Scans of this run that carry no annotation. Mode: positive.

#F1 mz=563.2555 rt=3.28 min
strong (>30%): 120.0818 136.0768 207.1147 329.1528
medium (5-30%): 121.0850 137.0800 182.0828 208.1177 235.1098 283.1467

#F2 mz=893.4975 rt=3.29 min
strong (>30%): 632.3804 681.9149 893.4974
medium (5-30%): 216.0998 354.2172 530.2986 632.8820 643.3831 682.4166 839.5074

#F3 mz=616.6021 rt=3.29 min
strong (>30%): 129.1030 200.1047 201.0892 216.1358 226.1205 315.2056
medium (5-30%): 136.0775 169.1350 297.1950 428.2903

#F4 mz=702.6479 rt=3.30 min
strong (>30%): 130.0512 147.0779 173.1305 201.1256 226.1212 354.2179
medium (5-30%): 129.1037 216.1004 425.2568 524.3257

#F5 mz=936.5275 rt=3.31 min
strong (>30%): 936.5275
medium (5-30%): 173.1306 354.2186 678.3540 732.4417 732.9429 781.9766 782.4783 782.9793 843.5045

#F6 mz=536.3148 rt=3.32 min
strong (>30%): 129.1037 131.1194 136.0771
medium (5-30%): 70.0670 86.0982 120.0822 148.0619 216.1371 226.1574 242.1525

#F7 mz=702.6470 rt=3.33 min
strong (>30%): 130.0512 147.0778 173.1304 201.1256 226.1213 354.2179
medium (5-30%): 129.1034 183.1514 425.2564 524.3251

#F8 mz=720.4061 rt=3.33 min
strong (>30%): 129.1034 173.1302 200.1051 201.0893 201.1252 218.1156 226.1211 354.2178 425.2559 524.3247

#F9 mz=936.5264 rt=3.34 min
strong (>30%): 936.5251
medium (5-30%): 173.1303 226.1211 354.2178 515.2880 524.3265 732.4411 732.9417 781.9751 782.4764

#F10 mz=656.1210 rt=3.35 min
strong (>30%): 129.1038 136.0771 144.0674 161.0937 183.1509 211.1461 226.1211 279.1368 280.1410
medium (5-30%): 653.3461

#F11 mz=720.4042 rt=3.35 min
strong (>30%): 129.1030 173.1296 200.1043 201.0885 201.1246 218.1150 226.1203 354.2166 425.2550 524.3234

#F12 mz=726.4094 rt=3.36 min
strong (>30%): 130.0507 147.0774 169.1348 185.1662 197.1298 213.1614 226.1204 354.2167 425.2551 524.3229

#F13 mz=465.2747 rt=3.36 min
strong (>30%): 136.0766
medium (5-30%): 86.0978 129.1033 137.0797 193.0988 221.0939 295.1678
weak (<5%): 132.1029 143.1188 171.1148

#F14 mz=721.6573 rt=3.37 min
strong (>30%): 129.1031 173.1298 200.1044 201.0887 201.1245 218.1150 226.1204 354.2169 425.2548 524.3237

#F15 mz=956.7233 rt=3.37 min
strong (>30%): 173.1297 226.1205 354.2168 524.3235 730.4157 732.4386 732.9398 781.9730 782.4741 843.5001

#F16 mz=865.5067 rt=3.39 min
strong (>30%): 129.1032 810.4595 865.5065
medium (5-30%): 84.0813 226.1567 242.1889 284.1417 343.2370 728.9154 811.4615

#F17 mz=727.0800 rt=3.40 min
strong (>30%): 86.0976 129.1033 148.0617 226.1205 243.1371 259.0951 468.2491 515.3542 515.8563 627.9115

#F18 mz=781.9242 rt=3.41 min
strong (>30%): 136.0762 181.0979 240.1358 268.1671 276.1349 277.1205 292.1305 381.2522 420.1903 781.9238

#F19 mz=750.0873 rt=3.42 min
strong (>30%): 169.1344 185.1657 197.1295 200.1038 201.0880 213.1606 226.1198 354.2155 425.2532 524.3217

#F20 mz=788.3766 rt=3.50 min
strong (>30%): 203.1022 299.1383 327.1334
medium (5-30%): 136.0752 204.1051 243.1332 300.1416 328.1366 426.2018 497.2711

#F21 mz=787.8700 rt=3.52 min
strong (>30%): 203.1018 299.1378 327.1327
medium (5-30%): 136.0749 204.1040 274.1382 300.1409 328.1353 426.2014 497.2698

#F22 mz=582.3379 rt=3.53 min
strong (>30%): 253.1648 582.3372
medium (5-30%): 86.0965 120.0801 254.1664 270.1906 288.2024 313.1536 435.2692 452.2278

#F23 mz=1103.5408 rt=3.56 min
strong (>30%): 678.3449 679.3480 1103.5402
medium (5-30%): 327.1337 369.2131 426.2018 497.2712 660.3341 680.3501 777.4120

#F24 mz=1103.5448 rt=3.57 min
strong (>30%): 678.3477 679.3505 1103.5446
medium (5-30%): 327.1349 369.2144 426.2034 497.2734 660.3367 680.3528 777.4157

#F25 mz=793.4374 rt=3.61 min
strong (>30%): 129.1027 183.1500 292.1301 293.1152 310.1412 339.2034 520.2792 793.4366
medium (5-30%): 120.0816 244.1304

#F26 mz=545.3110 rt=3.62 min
strong (>30%): 159.0923 170.0608 204.1142 315.1465
medium (5-30%): 160.0953 187.0875 200.1403 215.1189 287.1518 298.1200

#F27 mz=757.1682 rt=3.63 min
strong (>30%): 120.0812 166.0869 173.1292 226.1198 237.1246 344.1835 354.2152 730.4125
medium (5-30%): 201.1241 732.4352

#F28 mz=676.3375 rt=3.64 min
strong (>30%): 136.0762 283.1455
medium (5-30%): 120.0813 137.0792 157.1342 182.0820 185.1293 311.1408 329.1514 348.1935

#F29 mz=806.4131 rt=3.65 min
strong (>30%): 245.1152 489.2376
medium (5-30%): 217.1349 246.1186 247.1452 392.1853 490.2408 560.2752 562.3049 806.4138

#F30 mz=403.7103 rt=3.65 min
strong (>30%): 120.0813 219.1504 245.1157 247.1456
medium (5-30%): 70.0665 121.0845 141.1027 169.0981 217.1350 300.1725

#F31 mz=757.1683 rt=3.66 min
strong (>30%): 120.0816 129.1030 166.0868 173.1293 201.1242 226.1197 237.1244 344.1840 354.2157
medium (5-30%): 442.2336

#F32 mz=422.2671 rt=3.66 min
strong (>30%): 86.0973 136.0764 179.0712 196.0975 199.1819
medium (5-30%): 120.0812 137.0602 197.1009 309.1826 358.1622

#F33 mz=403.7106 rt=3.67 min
strong (>30%): 120.0814 219.1505 245.1160
medium (5-30%): 70.0666 121.0844 141.1030 169.0981 217.1349 220.1536 247.1455

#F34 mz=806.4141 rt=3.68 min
strong (>30%): 245.1153 489.2376
medium (5-30%): 217.1350 246.1187 247.1456 318.1833 392.1860 490.2406 560.2753 806.4139

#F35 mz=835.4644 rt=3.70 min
strong (>30%): 136.0768 243.1365 334.1794 576.3085 835.4642
medium (5-30%): 260.1628 371.1963 389.2071 463.2237 704.3677

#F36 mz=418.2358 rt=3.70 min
strong (>30%): 136.0766
medium (5-30%): 84.0454 86.0976 132.1028 137.0796 171.1148 193.0984 197.1300 243.1359 334.1796

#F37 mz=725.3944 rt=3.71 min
strong (>30%): 183.1508 211.1458 299.1415 300.1945 327.1373
medium (5-30%): 136.0768 203.1407 300.1454 301.1970 328.1396

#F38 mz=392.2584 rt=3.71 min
strong (>30%): 120.0819
medium (5-30%): 86.0977 121.0849 233.1670 245.1881
weak (<5%): 103.0553 234.1700

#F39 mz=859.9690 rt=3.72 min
strong (>30%): 129.1033 136.0766 233.1317 261.1259 527.2867
medium (5-30%): 226.1209 261.1624 528.2907 759.9152 760.4129

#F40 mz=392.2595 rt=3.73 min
strong (>30%): 120.0822
medium (5-30%): 86.0978 121.0852 233.1673 245.1884
weak (<5%): 103.0554 234.1700

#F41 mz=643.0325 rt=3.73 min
strong (>30%): 136.0771 155.0832 183.1511 249.1622 351.2065
medium (5-30%): 175.1207 211.1461 268.1691 464.7592 530.3460

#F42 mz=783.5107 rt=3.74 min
strong (>30%): 233.1674 261.1627 392.2591
medium (5-30%): 86.0979 120.0820 234.1706 245.1888 262.1656 350.1751 393.2622

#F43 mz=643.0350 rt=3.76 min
strong (>30%): 136.0773 183.1517 249.1636
medium (5-30%): 86.0984 129.1037 155.0837 211.1470 268.1693 351.2080 530.3492

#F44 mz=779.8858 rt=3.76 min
strong (>30%): 233.1682 261.1633 350.1761 392.2599
medium (5-30%): 120.0824 136.0778 185.0943 235.1473 245.1893 253.1216

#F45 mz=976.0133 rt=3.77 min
strong (>30%): 233.1678 261.1634 392.2610
medium (5-30%): 86.0982 120.0825 234.1707 245.1895 262.1668 393.2629 497.2769

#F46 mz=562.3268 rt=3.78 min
strong (>30%): 120.0830 136.0782 185.1685
medium (5-30%): 86.0986 129.1047 183.1532 213.1639 244.0975 244.1344 281.1542

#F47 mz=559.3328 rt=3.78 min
strong (>30%): 86.0985 120.0829 129.1049 136.0782 185.1684 244.0970
medium (5-30%): 183.1528 213.1639 322.1930 358.1428

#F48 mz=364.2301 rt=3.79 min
strong (>30%): 120.0828
medium (5-30%): 86.0992 121.0848 146.1198 191.1215
weak (<5%): 84.0830 159.0949

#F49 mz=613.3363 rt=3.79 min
strong (>30%): 156.0797 173.1315 201.1271 300.1968 520.2968
medium (5-30%): 120.0828 136.0780 217.1375 337.2302 521.3002

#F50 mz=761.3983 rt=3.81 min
strong (>30%): 323.1736 380.1740 392.1956 410.2062 485.2434 640.3704 673.3449 682.3552 747.8755 748.3765

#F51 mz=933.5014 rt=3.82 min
strong (>30%): 328.2241 392.1957 485.2447 640.3707 682.3560 747.8770 748.3774 821.4113 821.9108 822.4133

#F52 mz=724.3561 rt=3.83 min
strong (>30%): 169.1304 197.1249 233.1453 326.1652
medium (5-30%): 187.1405 215.1349 475.2100 542.7411 543.2421 570.2809

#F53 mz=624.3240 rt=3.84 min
strong (>30%): 622.0174
medium (5-30%): 116.0683 217.0778 539.9965
weak (<5%): 110.0694 189.0835 477.9800 558.0054

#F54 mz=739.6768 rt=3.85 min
strong (>30%): 183.1459 188.0671 205.0933 212.0991
medium (5-30%): 146.0567 159.0884 189.0710 203.0624 211.1404 415.2264

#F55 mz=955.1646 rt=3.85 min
strong (>30%): 191.1142 219.1087 245.1814 332.1906 463.2831
medium (5-30%): 86.0954 464.2854 470.2269 617.2929 955.1660

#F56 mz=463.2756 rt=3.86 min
strong (>30%): 120.0766 191.1113 219.1053
medium (5-30%): 86.0939 121.0798 192.1145 220.1084 233.1567 245.1776
weak (<5%): 261.1508

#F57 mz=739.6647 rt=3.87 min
strong (>30%): 188.0639 205.0898 212.0955
medium (5-30%): 86.0939 146.0545 159.0856 183.1426 189.0673 211.1369 415.2199

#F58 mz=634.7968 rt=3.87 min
strong (>30%): 279.1239
medium (5-30%): 136.0708 228.1262 233.1210 243.1006 280.1278 342.1661 357.1386 359.1925 617.2807

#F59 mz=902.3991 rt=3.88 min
strong (>30%): 235.0995 358.1850 382.1630
medium (5-30%): 120.0765 227.0947 359.1880 383.1660 521.2425 545.2202 902.3983

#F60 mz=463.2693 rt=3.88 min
strong (>30%): 120.0748 191.1084 219.1020
medium (5-30%): 86.0926 121.0780 192.1116 233.1533 245.1738
weak (<5%): 132.0953 220.1047

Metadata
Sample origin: Mus musculus
Instrument: impact
Method: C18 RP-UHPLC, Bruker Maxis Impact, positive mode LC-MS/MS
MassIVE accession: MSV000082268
